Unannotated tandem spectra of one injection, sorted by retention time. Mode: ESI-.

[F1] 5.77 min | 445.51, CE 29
# Top
313.26
# High
415.37	331.31	314.28
# Mid
428.35	427.35	416.38	332.31	295.32	191.00
# Low
296.32	192.05

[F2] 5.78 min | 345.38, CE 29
# Top
313.27
# High
331.29	314.26
# Mid
332.25
# Low
327.48

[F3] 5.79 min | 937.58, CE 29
# Top
907.67
# High
908.62	555.23
# Mid
905.45	628.39	540.22
# Low
629.40	627.56	611.35	497.33

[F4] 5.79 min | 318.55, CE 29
# Top
298.38	285.19
# High
318.56	303.33	299.30	297.57	286.29	273.31
# Mid
304.31	300.40	289.30	287.27	274.28	255.28

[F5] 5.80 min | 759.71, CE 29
# Top
627.64
# High
628.63
# Low
741.76

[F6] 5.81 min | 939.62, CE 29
# Top
908.62	907.63
# High
909.57	556.31	555.37
# Low
910.63	849.65	630.25	629.34	628.28	557.31	541.32	498.26	497.26

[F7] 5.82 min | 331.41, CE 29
# Top
313.28
# High
331.32	314.24

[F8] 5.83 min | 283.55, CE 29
# Top
283.30	265.20
# High
266.32
# Mid
264.11	252.15	239.29
# Low
267.19	253.21	240.07	237.23	223.08	220.98	219.99	96.71

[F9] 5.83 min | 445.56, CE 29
# Top
313.23
# High
415.40	331.29	314.27
# Mid
428.40	427.36	416.37	332.24	295.21	191.05
# Low
296.28	192.07

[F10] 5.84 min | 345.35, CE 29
# Top
313.35
# High
331.36	314.35
# Mid
332.35
# Low
327.30

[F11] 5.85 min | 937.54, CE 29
# Top
907.68
# High
908.64	555.25
# Mid
905.55
# Low
628.32	627.50	611.33	540.28	497.41	482.19

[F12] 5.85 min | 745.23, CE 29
# Top
277.25
# High
249.10
# Mid
743.60	513.17	485.15
# Low
655.69	507.13

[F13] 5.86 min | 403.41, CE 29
# Top
387.33	313.34
# High
388.33	331.32	314.41
# Mid
332.32	148.87
# Low
385.24	295.36	149.99

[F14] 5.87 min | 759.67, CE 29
# Top
627.58
# High
628.63
# Low
741.72

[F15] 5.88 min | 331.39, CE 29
# Top
313.30
# High
331.38	314.33

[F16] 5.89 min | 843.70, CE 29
# Top
559.40
# High
565.37	560.49
# Mid
566.43
# Low
780.51	721.58	695.59	583.41	577.49

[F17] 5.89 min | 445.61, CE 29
# Top
313.31
# High
415.47	331.34	314.33
# Mid
428.49	427.37	416.50	332.41	295.24	190.91
# Low
296.28	192.01

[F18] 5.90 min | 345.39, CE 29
# Top
313.24
# High
331.28	314.23
# Mid
332.33
# Low
327.32

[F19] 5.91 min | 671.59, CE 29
# Top
409.24	391.25	255.22
# High
415.22	279.27
# Mid
433.20	410.27	392.35	256.31
# Low
627.65	416.20	280.30

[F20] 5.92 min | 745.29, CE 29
# Top
277.21
# High
249.10
# Mid
743.76	513.01	507.36	485.13
# Low
708.82	655.69	611.65	508.40	279.25	253.08

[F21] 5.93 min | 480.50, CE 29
# Top
424.31	409.38
# High
425.31	410.41
# Mid
423.22	408.30
# Low
438.36	437.31	422.47	421.30

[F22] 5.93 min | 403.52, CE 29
# Top
387.22	313.26
# High
388.28	331.30	314.27
# Mid
332.40	148.78
# Low
385.42	295.35	149.98

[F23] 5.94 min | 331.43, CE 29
# Top
313.28
# High
331.27	314.24

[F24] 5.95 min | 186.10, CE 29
# Top
167.93	166.98
# High
165.84	147.83	146.83	145.95	135.92	125.01	123.89	122.96	115.83	92.88	91.89	90.96

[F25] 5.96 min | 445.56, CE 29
# Top
313.29
# High
415.42	331.29	314.32
# Mid
428.39	427.42	416.44	332.41	295.19	190.95
# Low
191.98

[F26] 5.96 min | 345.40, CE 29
# Top
313.32
# High
331.28	314.23
# Mid
332.33
# Low
327.38

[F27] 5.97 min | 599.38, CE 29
# Top
581.39	541.38
# Mid
523.48
# Low
563.44

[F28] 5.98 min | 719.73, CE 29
# Top
483.33
# High
628.68	484.33
# Mid
702.59	629.70	627.65	255.22
# Low
703.64	700.66	630.71	465.43	391.27	256.23	253.19

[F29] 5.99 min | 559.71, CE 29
# Top
427.46
# High
428.49
# Low
559.69	429.44

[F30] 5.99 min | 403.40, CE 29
# Top
387.39	313.22
# High
388.47	331.32
# Mid
314.26	148.81
# Low
385.39	332.30	295.34	149.91

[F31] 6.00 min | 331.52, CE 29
# Top
313.28
# High
331.29	314.27

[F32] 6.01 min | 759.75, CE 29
# Top
627.60
# High
628.64
# Low
741.76

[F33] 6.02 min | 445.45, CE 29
# Top
313.26
# High
427.41	415.36	331.25	314.23
# Mid
428.40	416.30	332.28	295.34	191.02
# Low
192.10

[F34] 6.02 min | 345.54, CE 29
# Top
313.18
# High
331.31	314.26
# Mid
332.28
# Low
327.29

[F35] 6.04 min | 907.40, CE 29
# Top
657.15	629.34	397.10	379.06
# High
675.22	647.31	277.25
# Mid
628.62	613.42	415.27	287.12
# Low
537.33	361.13	305.14

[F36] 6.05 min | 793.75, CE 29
# Top
537.23
# High
538.29
# Mid
702.68	701.78	700.96	539.25	225.03
# Low
699.73	555.36	255.17

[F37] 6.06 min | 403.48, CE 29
# Top
387.36	313.27
# High
388.40	331.32
# Mid
332.26	314.29	148.92
# Low
385.36	295.40	149.98

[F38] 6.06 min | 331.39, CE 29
# Top
313.27
# High
331.22	314.25

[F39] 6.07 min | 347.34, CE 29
# Top
314.30
# High
332.35	315.30
# Mid
333.26
# Low
334.33	331.48	328.41	316.28

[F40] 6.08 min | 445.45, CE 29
# Top
313.26
# High
415.45	331.28	314.27
# Mid
428.41	427.33	416.43	332.24	295.32	191.02
# Low
192.14

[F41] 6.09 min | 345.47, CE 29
# Top
313.27
# High
331.33	314.29
# Mid
332.30
# Low
327.19

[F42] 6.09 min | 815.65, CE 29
# Top
559.34	537.30
# High
560.34	538.31
# Low
577.37	555.30	255.35

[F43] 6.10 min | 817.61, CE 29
# Top
559.22	537.38
# High
560.25	538.42
# Mid
815.61	561.28	539.42
# Low
577.39	562.39	555.43	540.53	277.22

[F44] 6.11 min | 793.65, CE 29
# Top
537.30
# High
538.37
# Mid
701.71	224.84
# Low
702.65	701.07	556.43	555.35	539.32	255.19

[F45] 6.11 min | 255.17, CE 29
# Top
255.17
# Mid
237.09
# Low
238.24	236.13	226.21	211.02

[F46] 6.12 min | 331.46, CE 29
# Top
313.32
# High
331.35	314.30

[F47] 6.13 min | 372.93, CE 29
# Top
341.27
# High
359.27
# Mid
373.21	356.35	355.32	342.40	331.38
# Low
360.37	354.56	353.56

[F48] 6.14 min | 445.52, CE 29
# Top
313.32
# High
427.41	415.46	331.36	314.40
# Mid
428.45	416.48	332.43	295.30	190.96	177.02
# Low
296.42	192.01	161.95

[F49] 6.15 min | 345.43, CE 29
# Top
313.25
# High
331.27	314.26
# Mid
332.32
# Low
327.30

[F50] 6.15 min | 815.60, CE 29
# Top
559.39	537.34
# High
560.47	538.29
# Low
577.44	555.42	277.15	255.36

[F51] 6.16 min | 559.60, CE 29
# Top
427.43
# High
428.46
# Low
559.46	224.90

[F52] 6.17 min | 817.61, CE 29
# Top
559.40	537.31
# High
560.38	538.38
# Mid
815.60	561.36	539.37
# Low
577.45	562.39	555.41	277.16	255.38

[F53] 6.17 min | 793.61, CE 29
# Top
537.34
# High
538.36
# Mid
702.70	701.67	224.93
# Low
700.79	699.67	555.47	255.16

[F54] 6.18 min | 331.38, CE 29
# Top
313.26
# High
331.29	314.24

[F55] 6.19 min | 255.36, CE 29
# Top
255.17
# Mid
237.04
# Low
238.25	234.28	210.95	210.04	197.94	194.92	193.13

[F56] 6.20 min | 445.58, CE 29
# Top
313.25
# High
415.37	331.23	314.31
# Mid
428.38	427.35	416.33	332.37	295.21	191.01
# Low
296.21	192.10	177.05

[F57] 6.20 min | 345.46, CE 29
# Top
313.30
# High
331.35	314.27
# Mid
332.34
# Low
327.38

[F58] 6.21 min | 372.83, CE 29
# Top
341.32
# High
359.20
# Mid
355.27	331.39
# Low
356.14	354.24	353.47	342.36	323.30	255.33

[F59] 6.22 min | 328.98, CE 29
# Top
311.36
# High
312.31
# Mid
329.24	310.58	255.28
# Low
309.80	304.12	296.38	290.24	285.19	284.19	241.41	227.29	166.98

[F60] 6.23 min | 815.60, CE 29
# Top
559.38	537.34
# High
560.45
# Mid
538.47
# Low
577.32	555.49

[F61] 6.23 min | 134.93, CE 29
# Top
90.82
# High
134.85
# Mid
116.81	115.92
# Low
102.77	89.92

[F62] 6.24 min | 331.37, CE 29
# Top
313.30
# High
331.19	314.24

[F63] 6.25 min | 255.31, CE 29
# Top
255.17
# Mid
237.19
# Low
238.28	224.84	223.00	221.92	210.83

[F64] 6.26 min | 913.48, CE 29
# Top
657.25	635.38	397.12	379.15
# High
675.35	653.29	634.76	277.24
# Mid
836.49	415.14	305.22	301.04	287.20	255.24

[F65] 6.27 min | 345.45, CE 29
# Top
313.32
# High
331.38	314.33
# Mid
332.36
# Low
327.29

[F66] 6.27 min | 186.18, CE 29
# Top
166.99
# High
167.93	166.00	148.99	147.98	146.87	123.90	115.92	92.78	91.82	90.75
# Mid
145.88	122.87	121.96

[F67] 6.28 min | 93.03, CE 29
# Top
92.74
# Low
73.88	60.93

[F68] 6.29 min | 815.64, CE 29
# Top
559.32	537.34
# High
560.47	538.44
# Low
577.26	555.41

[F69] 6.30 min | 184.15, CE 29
# Top
166.01
# High
164.87	146.90	145.86	120.94	89.00
# Mid
164.00	140.88	140.04	123.95	119.83	115.92	91.80	90.74

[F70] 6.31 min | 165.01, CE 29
# Top
148.84	136.96	132.84	120.93
# High
164.90	146.83	135.89	132.21	101.77	100.77	99.85	92.82	74.83	73.82

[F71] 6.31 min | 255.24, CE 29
# Top
255.38
# High
237.28
# Mid
236.27	234.51	210.94
# Low
238.45	228.98	223.20	211.80	199.10	196.71	193.16	186.03	146.96

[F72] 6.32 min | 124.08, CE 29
# Top
123.86	104.87	79.65	61.82
# High
105.78	103.84	91.77	90.85
# Mid
96.96	92.93	60.92
# Low
110.92	59.84

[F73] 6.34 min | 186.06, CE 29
# Top
166.93
# High
167.99	166.04	147.90	147.00	124.96	123.91	122.98	115.90	92.79	91.79	90.88
# Mid
146.01	121.94

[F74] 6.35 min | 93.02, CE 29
# Top
92.73
# Low
90.99

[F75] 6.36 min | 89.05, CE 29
# Top
88.74
# Low
74.88

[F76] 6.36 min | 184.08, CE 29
# Top
165.93
# High
164.87	147.07	145.90	145.08	120.81	88.77
# Mid
141.02	139.93	139.03	123.92	115.81	90.82	89.86

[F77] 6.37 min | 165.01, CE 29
# Top
136.93
# High
164.92	148.74	146.90	135.88	132.88	120.85	101.77	100.79	92.81	74.79	73.83
# Mid
131.96	86.82

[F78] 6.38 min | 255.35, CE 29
# Top
255.41
# High
237.30	236.60
# Mid
241.77	241.07	235.57	222.85	221.75	211.07	195.94	193.88	193.14	191.82	180.06

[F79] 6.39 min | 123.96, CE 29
# Top
123.94	104.90	79.48	61.63
# High
103.75
# Mid
105.84	92.79	91.82	90.59	59.73
# Low
121.03	108.90	107.97	96.95

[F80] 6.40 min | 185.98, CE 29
# Top
166.90
# High
168.06	166.05	147.97	147.02	146.04	140.88	124.94	123.76	122.79	121.79	115.90	92.88	91.76

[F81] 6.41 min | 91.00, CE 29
# Top
90.83
# Low
88.88	70.93	60.00

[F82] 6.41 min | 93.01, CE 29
# Top
92.73
# Low
72.02	61.90

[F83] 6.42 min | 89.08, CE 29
# Top
88.78
# Low
74.89

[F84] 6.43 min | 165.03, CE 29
# Top
136.97	101.82
# High
164.82	148.87	146.91	135.99	132.88	120.98	102.89	100.77	92.85	86.78	74.90	73.86

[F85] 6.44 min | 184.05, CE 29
# Top
165.81	164.75
# High
170.75	146.91	145.93	140.98	139.92	138.97	123.94	122.89	120.90	89.78	88.85
# Mid
119.82

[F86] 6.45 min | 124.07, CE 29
# Top
123.89	104.83	79.60	61.70
# High
105.94	103.85
# Mid
92.82	91.66	90.91	59.85
# Low
80.77	77.90	77.00	60.80

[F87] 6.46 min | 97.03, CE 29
# Top
96.66
# Low
52.72

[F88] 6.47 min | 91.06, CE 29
# Top
90.72
# Low
71.97	62.94

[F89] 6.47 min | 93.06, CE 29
# Top
92.70
# Low
73.90	72.93	64.89	61.95

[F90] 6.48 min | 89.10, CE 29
# Top
88.74
# Low
70.90

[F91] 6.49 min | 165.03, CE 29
# Top
149.00	136.83	132.99	120.80	101.78
# High
165.04	147.00	136.03	102.83	100.84	92.85	74.75	73.71
# Mid
133.89

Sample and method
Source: Nicotiana tabacum
Preparation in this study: Lyophilized leaf (6 mg) extracted in methanol with recovery standards on a MicroLab STAR system; split for LC and GC. LC-MS on Thermo LTQ in positive and negative ion modes.
Sample: method: LC-MS negative ion mode, Thermo LTQ; strain: White Burley; material: leaf
Data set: M-CMV infected Nicotiana tabacum
Accession: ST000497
